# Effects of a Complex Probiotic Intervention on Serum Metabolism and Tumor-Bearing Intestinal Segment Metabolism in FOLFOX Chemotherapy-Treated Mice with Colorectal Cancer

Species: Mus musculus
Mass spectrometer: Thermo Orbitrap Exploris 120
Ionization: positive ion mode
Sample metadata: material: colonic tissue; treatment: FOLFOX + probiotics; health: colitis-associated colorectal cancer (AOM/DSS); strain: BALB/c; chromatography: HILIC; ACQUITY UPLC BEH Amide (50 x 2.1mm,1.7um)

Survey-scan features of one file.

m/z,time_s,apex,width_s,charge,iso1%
266.865,197,4.2e5,2,-,-
322.212,197,3.8e5,4,-,-
331.209,197,3.6e5,3,-,-
200.894,197,3.2e5,3,-,-
357.224,197,2.7e5,4,-,-
164.082,197,2.7e5,4,-,-
136.062,197,2.4e5,7,-,-
269.161,197,2.3e5,9,-,-
86.060,197,2.3e5,5,-,-
163.050,197,2.3e5,6,-,-
310.176,197,2.1e5,6,-,-
347.156,197,2.0e5,3,-,-
165.066,197,1.9e5,8,-,-
175.119,197,2.9e6,3,-,-
232.165,197,2.9e6,3,-,-
144.927,197,2.0e6,3,-,-
188.128,197,6.3e5,3,-,-
157.083,197,4.7e5,3,-,-
203.150,197,2.7e5,3,-,-
156.077,197,2.5e5,6,-,-
99.055,197,2.3e5,6,-,-
345.947,198,2.7e6,2,-,-
279.975,198,2.2e6,2,-,-
174.011,198,9.0e5,3,-,-
144.048,198,4.5e5,2,-,-
122.071,198,3.1e5,2,-,-
403.988,199,2.4e6,3,-,-
256.014,199,2.1e6,3,-,-
254.147,199,1.9e6,3,-,-
361.978,199,1.9e6,3,-,-
202.969,199,1.2e6,7,-,-
467.943,199,8.1e5,3,-,-
242.962,199,5.7e5,5,-,-
120.966,199,3.9e5,5,-,-
348.926,199,2.4e5,5,-,-
704.953,199,2.7e6,3,1,14
284.972,199,2.5e6,5,-,-
520.919,199,2.4e6,5,1,37
380.027,199,2.2e6,3,-,-
376.942,199,2.2e6,5,-,-
646.912,199,2.0e6,3,1,11
586.891,199,2.0e6,5,-,-
462.030,199,1.9e6,3,-,-
509.948,199,1.8e6,3,-,-
542.927,199,1.7e6,5,-,-
668.894,199,1.7e6,3,-,-
624.930,199,1.5e6,3,1,21
602.922,199,1.5e6,4,-,-
460.924,199,1.3e6,6,-,-
706.932,199,1.3e6,3,1,25
544.033,199,1.3e6,2,-,-
564.909,199,1.3e6,5,-,-
660.964,199,1.2e6,3,-,-
366.975,199,1.1e6,4,-,-
648.891,199,1.0e6,6,-,-
832.900,199,1.0e6,3,-,-
730.894,199,9.9e5,4,-,-
482.906,199,9.8e5,6,-,-
492.907,199,9.7e5,3,-,-
673.957,199,9.1e5,2,-,-
520.945,199,9.0e5,6,-,-
308.933,199,7.8e5,6,-,-
872.919,199,7.2e5,3,-,-
533.910,199,6.9e5,3,-,-
448.978,199,6.7e5,3,-,-
812.897,199,6.6e5,3,-,-
708.913,199,6.4e5,6,-,-
129.957,199,6.1e5,7,-,-
588.871,199,6.0e5,7,-,-
670.873,199,5.6e5,5,-,-
734.850,199,5.3e5,7,-,-
732.873,199,5.3e5,6,-,-
874.896,199,5.1e5,3,-,-
390.937,199,5.0e5,6,-,-
135.003,199,4.9e5,5,-,-
710.890,199,4.4e5,5,-,-
90.977,199,4.2e5,5,-,-
792.893,199,4.2e5,4,-,-
814.876,199,4.0e5,4,-,-
130.958,199,3.9e5,4,-,-
271.973,199,3.6e5,4,-,-
692.861,199,3.6e5,8,-,-
896.878,199,3.5e5,3,-,-
816.853,199,3.2e5,4,-,-
626.882,199,3.1e5,7,-,-
600.968,199,2.9e5,4,-,-
794.873,199,2.9e5,5,-,-
641.854,199,2.7e5,3,-,-
898.858,199,2.5e5,3,-,-
318.925,199,2.5e5,9,-,-
106.971,199,2.5e5,8,-,-
808.939,200,2.7e6,3,-,-
458.945,200,2.5e6,5,-,-
761.017,200,2.5e6,3,-,-
692.020,200,2.4e6,2,-,-
518.966,200,2.1e6,3,-,-
472.997,200,2.1e6,3,-,-
390.994,200,2.1e6,4,-,-
551.975,200,2.1e6,3,-,-
177.037,200,1.9e6,3,-,-
287.070,200,1.8e6,3,-,-
866.981,200,1.7e6,3,-,-
728.914,200,1.7e6,3,1,18
786.956,200,1.6e6,3,-,-
550.949,200,1.5e6,3,-,-
144.985,200,1.4e6,5,-,-
254.982,200,1.3e6,4,-,-
146.019,200,1.3e6,5,-,-
192.014,200,1.3e6,3,-,-
750.897,200,1.1e6,3,-,-
810.916,200,1.0e6,3,-,-
890.942,200,9.5e5,3,-,-
270.978,200,9.3e5,5,-,-
788.935,200,9.0e5,3,-,-
611.995,200,8.6e5,3,-,-
870.940,200,7.0e5,3,-,-
684.925,200,6.3e5,3,-,-
228.021,200,6.2e5,3,-,-
172.030,200,5.4e5,3,-,-
418.989,200,5.3e5,3,-,-
336.986,200,4.5e5,3,-,-
777.981,200,4.1e5,4,-,-
954.920,200,3.8e5,3,-,-
299.009,200,3.5e5,3,-,-
892.920,200,3.5e5,3,-,-
612.832,200,3.2e5,7,-,-
404.001,201,2.8e6,3,-,-
328.035,201,2.1e6,3,-,-
387.969,201,1.9e6,5,-,-
155.056,201,1.9e6,3,-,-
529.993,201,1.5e6,3,-,-
469.972,201,1.5e6,3,-,-
633.978,201,1.3e6,3,-,-
246.032,201,1.1e6,3,-,-
447.990,201,8.8e5,3,-,-
410.038,201,8.3e5,2,-,-
449.968,201,8.3e5,4,-,-
613.975,201,5.6e5,3,-,-
137.045,201,5.3e5,4,-,-
593.971,201,4.9e5,2,-,-
553.954,201,4.8e5,3,-,-
531.972,201,4.8e5,3,-,-
591.993,201,4.5e5,3,-,-
104.985,201,4.4e5,4,-,-
790.917,201,4.1e5,5,-,-
172.979,201,3.7e5,4,-,-
105.000,201,3.5e5,5,-,-
697.957,201,3.0e5,4,-,-
653.832,201,2.7e5,3,-,-
604.925,201,2.7e5,4,-,-
133.074,201,1.6e6,4,-,-
104.987,201,1.3e6,5,-,-
544.906,201,6.3e5,7,-,-
104.986,201,5.4e5,5,-,-
471.951,201,5.0e5,5,-,-
365.987,201,4.7e5,3,-,-
493.934,201,4.6e5,4,-,-
268.015,201,4.4e5,3,-,-
617.934,201,4.0e5,3,-,-
511.970,201,4.0e5,5,-,-
509.965,201,3.8e5,3,-,-
533.951,201,3.6e5,5,-,-
272.956,201,2.6e5,8,-,-
426.987,201,2.4e5,9,-,-
116.082,202,2.1e6,3,-,-
504.888,202,2.0e6,7,-,-
628.888,202,8.3e5,7,-,-
296.918,202,7.0e5,9,-,-
566.888,202,6.6e5,7,-,-
294.938,202,6.1e5,7,-,-
378.920,202,4.7e5,6,-,-
610.852,202,4.3e5,5,-,-
595.952,202,3.2e5,5,-,-
701.916,202,2.6e5,3,-,-
712.870,202,2.2e5,5,-,-
400.903,203,2.3e6,6,-,-
462.902,203,1.1e6,5,-,-
544.881,203,6.9e5,7,-,-
590.850,203,6.5e5,9,-,-
309.986,203,6.0e5,7,-,-
266.923,203,3.2e5,9,-,-
672.853,203,3.1e5,7,-,-
344.984,203,3.1e5,10,-,-
820.814,203,3.0e5,4,-,-
954.683,203,2.7e5,5,-,-
634.816,203,2.3e5,4,-,-
679.934,203,2.3e5,3,-,-
948.765,203,1.9e5,4,-,-
176.128,203,2.9e6,5,1,12
424.864,203,2.8e6,5,-,-
402.882,203,2.6e6,6,-,-
446.846,203,2.4e6,5,-,-
323.217,203,2.3e6,3,-,-
486.865,203,2.1e6,6,-,-
570.847,203,1.9e6,5,1,12
266.098,203,1.4e6,3,-,-
548.865,203,1.3e6,5,1,11
462.878,203,1.3e6,6,-,-
592.829,203,1.2e6,5,-,-
676.811,203,1.2e6,5,-,-
484.885,203,1.0e6,7,-,-
546.885,203,9.5e5,6,-,-
524.904,203,8.5e5,5,-,-
530.828,203,7.9e5,5,-,-
614.811,203,7.7e5,4,-,-
652.848,203,7.6e5,8,-,-
528.849,203,7.6e5,6,-,-
906.776,203,7.6e5,5,-,-
125.021,203,7.4e5,3,-,-
650.871,203,7.3e5,7,-,-
247.004,203,6.5e5,7,-,-
118.061,203,5.9e5,9,-,-
329.007,203,5.3e5,11,-,-
552.810,203,5.2e5,5,-,-
782.775,203,5.2e5,4,-,-
990.757,203,4.8e5,4,-,-
796.852,203,4.7e5,3,-,-
1074.741,203,4.5e5,3,-,-
780.798,203,4.3e5,3,-,-
262.981,203,4.0e5,15,-,-
568.842,203,3.9e5,5,-,-
880.835,203,3.3e5,4,-,-
966.796,203,3.3e5,4,-,-
864.782,203,3.2e5,3,-,-
756.834,203,3.1e5,4,-,-
696.815,203,3.1e5,5,-,-
411.010,203,3.0e5,6,-,-
833.784,203,2.6e5,4,-,-
720.774,203,2.5e5,4,-,-
608.886,203,2.5e5,5,-,-
904.795,203,2.3e5,5,-,-
318.900,204,2.0e6,7,-,-
654.829,204,1.9e6,5,1,13
632.847,204,1.7e6,5,1,19
508.846,204,1.1e6,6,-,-
716.830,204,1.1e6,5,1,25
884.794,204,9.8e5,4,-,-
738.811,204,8.0e5,5,-,-
630.867,204,8.0e5,5,-,-
822.793,204,7.4e5,5,-,-
506.867,204,7.3e5,6,-,-
568.868,204,6.6e5,5,-,-
674.833,204,6.4e5,5,-,-
760.793,204,6.3e5,4,-,-
486.839,204,6.1e5,6,-,-
252.928,204,6.0e5,5,-,-
698.794,204,5.8e5,5,-,-
694.847,204,5.7e5,5,-,-
968.776,204,5.6e5,5,-,-
798.832,204,5.6e5,5,-,-
208.938,204,5.0e5,9,-,-
714.849,204,5.0e5,4,-,-
636.792,204,4.7e5,5,-,-
758.815,204,4.5e5,5,-,-
844.774,204,4.1e5,3,-,-
358.892,204,4.1e5,4,-,-
332.895,204,3.7e5,10,-,-
302.943,204,3.6e5,3,-,-
736.832,204,3.5e5,5,-,-
1136.741,204,3.4e5,3,-,-
1134.761,204,3.1e5,3,-,-
926.782,204,2.9e5,3,-,-
1063.748,204,2.2e5,3,-,-
526.883,205,1.3e6,5,1,26
464.882,205,1.1e6,6,-,-
800.810,205,8.3e5,5,-,-
380.899,205,6.7e5,6,-,-
882.815,205,5.6e5,5,-,-
203.139,205,4.7e5,3,-,-
425.859,205,4.7e5,5,-,-
196.980,205,3.9e5,2,-,-
928.755,205,3.7e5,5,-,-
356.856,205,3.3e5,9,-,-
1050.779,205,2.8e5,3,-,-
212.936,205,2.7e5,5,-,-
359.888,205,4.7e5,7,-,-
778.827,205,3.7e5,5,-,-
438.859,205,2.5e5,5,-,-
441.891,205,2.0e5,6,-,-
319.895,206,9.4e5,10,-,-
250.892,206,6.7e5,11,-,-
290.884,206,6.6e5,10,-,-
375.957,206,3.6e5,5,-,-
351.996,206,3.6e5,8,-,-
335.926,206,2.1e5,10,-,-
260.196,206,2.0e5,5,-,-
234.108,206,1.9e5,4,-,-
204.123,207,1.3e6,15,1,9
132.070,207,5.2e5,4,-,-
210.133,207,4.6e5,9,-,-
132.085,207,2.4e5,6,-,-
267.107,207,2.2e5,7,-,-
331.932,207,1.9e6,3,-,-
144.102,207,1.5e6,3,-,-
265.960,207,1.2e6,3,-,-
307.970,207,1.0e6,3,-,-
371.924,207,9.9e5,3,-,-
246.156,207,9.1e5,8,-,-
347.963,207,9.0e5,4,-,-
437.896,207,8.9e5,3,-,-
413.935,207,5.9e5,3,-,-
132.082,207,5.5e5,5,-,-
132.083,207,5.2e5,7,-,-
453.927,207,4.2e5,3,-,-
415.914,207,3.9e5,3,-,-
274.187,207,3.8e5,5,-,-
477.888,207,3.7e5,3,-,-
389.974,207,3.3e5,3,-,-
519.899,207,3.1e5,3,-,-
241.999,207,2.9e5,3,-,-
539.915,207,2.8e5,3,-,-
499.896,207,2.8e5,3,-,-
645.878,207,2.7e5,3,-,-
583.879,207,2.7e5,2,-,-
159.996,207,2.6e5,4,-,-
543.860,207,2.6e5,3,-,-
495.938,207,2.6e5,3,-,-
729.861,207,2.2e5,3,-,-
144.048,207,2.1e5,5,-,-
116.082,208,1.7e6,6,-,-
76.039,208,5.0e5,5,-,-
288.203,208,4.0e5,4,-,-
202.006,208,3.7e5,3,-,-
248.149,208,2.7e5,13,-,-
225.967,208,2.0e5,3,-,-
188.176,209,2.0e6,37,-,-
332.193,209,7.0e5,3,-,-
85.132,209,6.6e5,12,-,-
132.070,209,5.1e5,5,-,-
160.097,209,4.6e5,13,-,-
132.071,209,4.3e5,3,-,-
127.123,209,2.7e5,30,-,-
109.076,209,2.3e5,9,-,-
74.071,209,2.2e5,13,-,-
347.203,209,2.0e5,10,-,-
127.098,209,1.9e5,9,-,-
99.055,209,1.9e6,4,-,-
190.144,209,1.6e6,4,1,8
130.097,209,1.4e6,14,-,-
464.262,209,7.1e5,3,1,23
246.119,209,5.4e5,3,-,-
125.082,209,5.1e5,7,-,-
119.118,209,4.4e5,13,-,-
70.065,209,4.3e5,17,-,-
367.143,209,3.7e5,4,-,-
84.081,209,3.2e5,14,-,-
184.920,209,2.6e5,7,-,-
239.150,209,2.4e5,14,-,-
535.299,209,2.2e5,4,-,-
145.108,209,2.2e5,13,-,-
246.108,210,1.2e6,5,-,-
142.134,210,8.6e5,6,-,-
166.053,210,7.7e5,4,-,-
212.974,210,6.3e5,3,-,-
190.993,210,5.6e5,3,-,-
252.967,210,3.1e5,3,-,-
318.939,210,2.9e5,3,-,-
253.923,210,2.5e5,7,-,-
358.931,210,2.4e5,3,-,-
217.991,210,2.2e5,3,-,-
196.009,210,2.2e5,3,-,-
294.977,210,1.9e5,3,-,-
89.107,211,1.1e6,9,-,-
206.048,211,1.1e6,3,-,-
156.149,211,5.4e5,33,-,-
102.066,211,4.6e5,7,-,-
384.150,211,4.2e5,7,-,-
75.055,211,2.3e5,13,-,-
189.970,211,2.1e5,8,-,-
146.165,211,3.0e6,18,1,8
230.113,211,2.3e6,3,-,-
120.065,211,2.1e6,10,1,5
178.107,211,1.7e6,12,1,8
288.166,211,9.5e5,3,-,-
129.066,211,8.0e5,9,-,-
230.124,211,5.1e5,10,-,-
270.156,211,3.7e5,5,-,-
199.119,211,3.1e5,5,-,-
275.135,211,2.5e5,3,-,-
174.087,212,2.9e6,13,1,7
213.098,212,1.4e6,11,1,8
318.986,212,1.0e6,3,-,-
284.135,212,9.7e5,5,-,-
379.007,212,9.0e5,3,-,-
332.095,212,7.5e5,3,-,-
275.171,212,6.3e5,3,-,-
227.114,212,6.3e5,9,-,-
243.109,212,5.7e5,10,-,-
310.113,212,4.9e5,3,-,-
400.989,212,4.5e5,2,-,-
102.055,212,4.4e5,9,-,-
173.103,212,4.3e5,12,-,-
354.077,212,4.2e5,3,-,-
256.094,212,3.7e5,5,-,-
375.235,212,3.4e5,3,-,-
274.092,212,3.2e5,3,-,-
306.159,212,2.7e5,3,-,-
255.145,212,2.7e5,6,-,-
204.098,212,2.6e5,3,-,-
292.102,212,2.2e5,3,-,-
